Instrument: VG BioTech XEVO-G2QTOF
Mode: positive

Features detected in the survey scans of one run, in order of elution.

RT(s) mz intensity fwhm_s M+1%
387 255.211 6.1e2 2 -
387 609.265 4.8e2 3 -
387 707.358 2.2e2 5 -
387 409.303 2.0e2 11 -
387 536.296 1.5e2 7 -
387 184.980 1.4e2 7 -
387 251.180 1.3e2 4 -
387 171.990 1.2e2 13 -
388 393.319 2.9e2 3 -
388 701.331 2.8e2 4 -
388 409.312 2.4e2 4 -
388 459.314 1.8e2 7 -
388 537.217 1.2e2 7 -
388 837.435 2.2e2 4 -
388 588.336 1.9e2 2 -
388 90.506 1.6e2 4 -
388 142.122 1.2e2 7 -
389 766.371 3.5e2 2 -
389 782.413 2.8e2 2 -
389 803.319 4.6e2 2 -
389 127.039 3.0e2 7 -
389 533.337 1.7e2 3 -
389 183.100 1.5e2 5 -
389 467.254 1.4e2 2 -
389 422.275 1.2e2 3 -
389 426.316 4.4e2 5 -
389 782.393 4.4e2 3 -
389 765.383 3.5e2 2 -
389 283.240 2.4e2 3 -
389 769.426 1.9e2 4 -
389 185.150 1.3e2 7 -
390 532.327 2.8e2 9 -
390 535.246 2.2e2 3 -
390 751.411 1.6e2 5 -
390 805.319 1.2e2 3 -
390 751.388 5.8e2 5 -
390 768.406 3.9e2 5 -
390 284.615 1.9e2 6 -
390 197.155 1.2e2 6 -
391 454.261 5.4e2 5 -
391 407.292 5.3e2 8 -
391 941.549 4.2e2 2 -
391 417.246 4.0e2 6 -
391 534.356 3.6e2 2 -
391 294.193 3.1e2 5 -
391 487.264 2.7e2 4 -
391 470.265 2.1e2 6 -
391 312.204 1.9e2 5 -
391 459.303 1.3e2 5 -
392 311.197 4.0e2 5 -
392 143.070 3.8e2 6 -
392 527.239 3.5e2 6 -
392 534.335 3.4e2 5 44
392 153.126 2.9e2 5 -
392 417.238 2.2e2 6 -
392 277.220 1.6e2 7 -
394 283.172 5.6e2 5 -
394 488.299 3.8e2 5 -
394 147.116 1.3e2 6 -
394 489.287 2.3e2 3 -
395 293.183 1.8e2 2 -
395 707.363 3.4e2 7 68
395 504.293 1.7e2 6 -
395 530.314 1.4e2 2 -
395 305.247 1.3e2 4 -
395 707.375 3.0e2 4 -
395 285.182 2.1e2 1 -
395 593.303 1.4e2 1 -
395 433.242 4.1e2 3 -
395 110.019 3.8e2 8 -
395 167.067 2.0e2 2 -
395 469.270 2.0e2 7 -
395 705.339 1.5e2 3 -
396 525.221 2.6e2 1 -
396 130.966 2.2e2 2 -
396 271.241 1.8e2 1 -
396 139.988 1.1e2 2 -
396 158.958 4.7e2 1 -
396 470.257 2.7e2 6 -
396 365.143 2.6e2 2 -
396 188.958 2.2e2 1 -
396 295.228 1.5e2 4 -
396 415.223 1.4e2 3 -
396 459.315 1.3e2 2 -
396 190.953 1.2e2 4 -
396 454.270 2.8e2 2 -
396 231.049 2.2e2 2 -
396 567.219 1.6e2 7 -
396 186.954 1.5e2 1 -
396 527.247 1.4e2 1 -
396 169.975 1.3e2 3 -
396 295.221 2.6e2 2 -
396 112.519 1.3e2 7 -
396 611.155 1.2e2 8 -
396 525.217 2.0e2 2 -
396 525.271 1.4e2 2 -
396 123.080 1.3e2 2 -
396 533.332 1.2e2 2 -
396 270.227 1.2e2 2 -
397 365.137 3.4e2 4 -
